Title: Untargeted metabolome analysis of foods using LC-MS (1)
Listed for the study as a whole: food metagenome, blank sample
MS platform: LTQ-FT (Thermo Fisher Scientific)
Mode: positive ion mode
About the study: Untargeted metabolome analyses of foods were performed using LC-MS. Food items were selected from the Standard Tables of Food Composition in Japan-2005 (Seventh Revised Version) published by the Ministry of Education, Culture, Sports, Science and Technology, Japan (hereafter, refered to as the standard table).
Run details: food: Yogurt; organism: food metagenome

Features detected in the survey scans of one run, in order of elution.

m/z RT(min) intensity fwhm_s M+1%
516.971 66.43 5.9e3 33 -
983.751 66.47 5.0e3 68 -
673.216 66.47 4.6e3 18 -
561.194 66.50 5.5e3 152 -
1120.614 66.50 5.5e3 65 -
967.417 66.55 6.8e3 110 -
458.280 66.64 4.6e3 32 -
561.193 66.78 5.1e3 77 -
518.464 66.78 4.5e3 17 -
707.221 66.83 6.6e3 174 -
723.183 66.88 4.7e3 30 -
747.088 66.92 5.7e3 116 -
387.218 66.92 5.1e3 521 -
562.070 67.00 5.8e3 27 -
242.284 67.04 1.4e4 24 -
1120.611 67.04 5.4e3 42 -
357.245 67.14 1.3e4 373 19
612.643 67.19 5.4e3 74 -
343.295 67.23 4.6e3 26 -
964.821 67.32 7.9e3 140 -
707.215 67.32 6.2e3 15 -
1127.616 67.32 5.5e3 19 -
675.745 67.32 5.3e3 68 -
963.282 67.36 8.3e3 74 -
614.737 67.44 6.8e3 267 -
964.031 67.44 6.6e3 24 -
399.177 67.63 5.7e3 43 -
707.225 67.67 5.5e3 21 -
723.196 67.67 5.4e3 63 -
963.027 67.67 4.7e3 52 -
562.950 67.97 7.3e3 212 -
843.092 68.02 8.1e3 58 -
561.193 68.24 5.4e3 132 -
395.224 68.24 4.5e3 123 -
562.069 68.28 5.7e3 28 -
583.254 68.44 2.7e4 22 32
750.201 68.44 6.4e3 84 -
707.217 68.44 5.6e3 57 -
343.211 68.54 4.5e3 86 -
391.284 68.65 4.8e4 104 -
517.715 68.65 8.0e3 136 -
612.643 68.65 6.6e3 122 -
747.079 68.65 5.5e3 59 -
373.273 68.71 4.5e4 22 23
426.320 68.71 1.7e4 17 30
408.277 68.71 1.6e4 387 -
392.281 68.71 1.3e4 138 -
355.263 68.71 1.1e4 22 -
677.021 68.71 5.7e3 80 -
563.833 68.71 5.6e3 172 -
362.253 68.71 5.1e3 67 -
1124.106 68.71 5.1e3 41 -
360.238 68.76 8.3e3 656 -
376.286 68.76 8.1e3 361 -
673.215 68.76 4.9e3 48 -
964.038 68.82 5.6e3 19 -
519.210 68.87 7.1e3 143 -
516.971 68.87 6.0e3 175 -
723.193 68.87 5.5e3 47 -
1122.344 68.87 4.5e3 13 -
601.333 68.96 7.4e3 132 -
748.638 69.00 5.2e3 16 -
959.673 69.05 5.5e3 139 -
962.234 69.09 6.5e3 68 -
583.321 69.13 5.7e3 136 -
426.288 69.32 1.3e4 253 -
963.285 69.44 8.6e3 176 -
413.232 69.56 7.3e3 208 -
747.087 69.60 4.6e3 22 -
673.215 69.60 4.5e3 29 -
963.786 69.65 7.0e3 58 -
381.079 69.70 8.2e3 500 -
964.823 69.70 7.9e3 29 -
964.811 69.80 7.5e3 21 -
560.319 69.80 5.7e3 266 -
242.034 69.84 1.4e4 10 -
614.737 70.05 5.4e3 14 -
409.279 70.15 4.8e3 212 -
300.289 70.25 1.1e4 27 -
612.648 70.25 4.9e3 15 -
429.206 70.40 7.3e3 67 -
962.239 70.46 6.8e3 71 -
723.194 70.46 6.1e3 56 -
228.196 70.50 1.5e4 34 -
390.266 70.50 1.1e4 251 -
404.282 70.50 6.5e3 138 -
612.643 70.50 5.4e3 28 -
748.640 70.50 5.2e3 84 -
613.782 70.87 8.3e3 14 -
243.177 70.87 5.3e3 55 -
964.819 70.91 7.9e3 43 -
1120.604 70.91 6.2e3 47 -
228.268 70.99 3.7e4 26 18
242.034 70.99 1.7e4 12 -
843.093 70.99 8.4e3 49 -
677.018 70.99 5.3e3 92 -
723.188 70.99 4.8e3 12 -
963.781 71.02 8.8e3 44 -
519.211 71.07 6.6e3 48 -
378.285 71.11 5.4e3 70 -
748.639 71.11 5.0e3 20 -
1124.119 71.16 5.2e3 17 -
450.321 71.24 1.1e4 21 -
373.240 71.28 1.2e4 450 -
369.223 71.28 4.5e3 72 -
327.215 71.32 4.4e3 114 -
612.642 71.37 5.1e3 25 -
332.315 71.37 4.9e3 16 -
458.277 71.45 5.4e3 579 -
963.285 71.51 7.5e3 57 -
422.254 71.51 5.0e3 37 -
341.250 71.56 1.5e4 398 -
394.297 71.56 6.9e3 291 -
560.318 71.61 4.5e3 40 -
392.282 71.65 9.2e3 130 -
613.796 71.65 8.7e3 22 -
313.237 71.65 5.4e3 83 -
963.793 71.69 6.7e3 63 -
242.034 71.73 4.0e4 10 -
562.070 71.73 8.8e3 146 -
967.409 71.73 6.4e3 54 -
1120.598 71.73 5.6e3 16 -
723.195 71.73 4.9e3 74 -
360.278 71.73 4.6e3 100 -
518.459 71.81 4.5e3 35 -
422.294 71.86 7.8e3 70 -
266.232 72.03 1.8e4 42 18
249.206 72.08 3.3e4 42 15
283.263 72.08 5.5e3 308 -
217.180 72.08 4.8e3 21 -
1125.877 72.08 4.8e3 17 -
418.222 72.12 1.3e5 31 25
432.237 72.12 3.2e4 27 26
1120.594 72.12 6.5e3 14 -
385.164 72.12 5.7e3 24 -
267.122 72.12 5.1e3 21 -
409.162 72.15 3.1e4 27 21
962.240 72.15 8.8e3 42 -
271.189 72.15 6.2e3 81 -
794.448 72.15 4.5e3 20 -
790.378 72.19 3.1e5 21 48
387.180 72.19 2.2e5 24 23
811.307 72.19 1.1e5 17 54
425.135 72.19 6.5e4 24 25
795.332 72.19 2.2e4 14 51
285.133 72.19 7.5e3 21 -
561.193 72.19 5.9e3 119 -
688.481 72.19 5.8e3 8 -
498.261 72.19 4.6e3 30 -
500.238 72.22 5.6e4 31 31
750.446 72.22 7.3e3 17 -
799.407 72.22 5.6e3 18 -
471.249 72.22 4.7e3 24 -
628.456 72.31 2.1e4 19 45
750.206 72.31 7.0e3 37 -
563.834 72.31 4.7e3 56 -
297.242 72.37 9.1e3 212 -
242.284 72.43 1.6e5 24 18
747.085 72.52 6.3e3 20 -
272.258 72.52 5.6e3 20 -
311.221 72.57 1.1e4 282 -
343.266 72.62 1.5e4 498 -
346.258 72.62 1.3e4 270 -
963.284 72.62 6.2e3 17 -
385.199 72.66 6.1e3 34 -
378.284 72.66 6.0e3 34 -
360.277 72.66 4.6e3 22 -
364.269 72.70 1.8e4 217 -
429.206 72.70 6.6e3 28 -
359.261 72.79 1.2e4 434 -
413.232 72.93 1.1e4 36 -
964.816 73.03 4.1e4 28 -
967.409 73.03 3.3e4 33 -
518.091 73.03 1.8e4 25 -
517.714 73.09 4.6e4 31 -
857.133 73.09 3.0e4 19 -
748.642 73.09 2.8e4 28 -
253.064 73.09 2.7e4 33 -
250.662 73.09 2.2e4 31 -
253.121 73.09 1.7e4 36 -
518.833 73.09 1.6e4 23 -
253.043 73.09 1.3e4 33 -
776.213 73.14 2.4e5 23 99
562.949 73.14 8.9e4 16 -
964.825 73.14 8.8e4 25 -
519.209 73.14 8.4e4 25 -
516.970 73.14 8.3e4 13 -
562.072 73.14 8.0e4 25 -
750.201 73.14 7.4e4 19 -
677.017 73.14 6.7e4 16 -
612.642 73.14 6.0e4 22 -
518.461 73.14 5.9e4 16 -
563.831 73.14 5.8e4 13 -
561.192 73.14 5.5e4 19 -
675.750 73.14 5.4e4 28 -
481.131 73.14 4.2e4 19 -
429.208 73.14 2.3e4 28 -
650.176 73.19 2.9e5 23 90
614.738 73.19 4.3e4 30 -
524.138 73.19 4.1e4 19 94
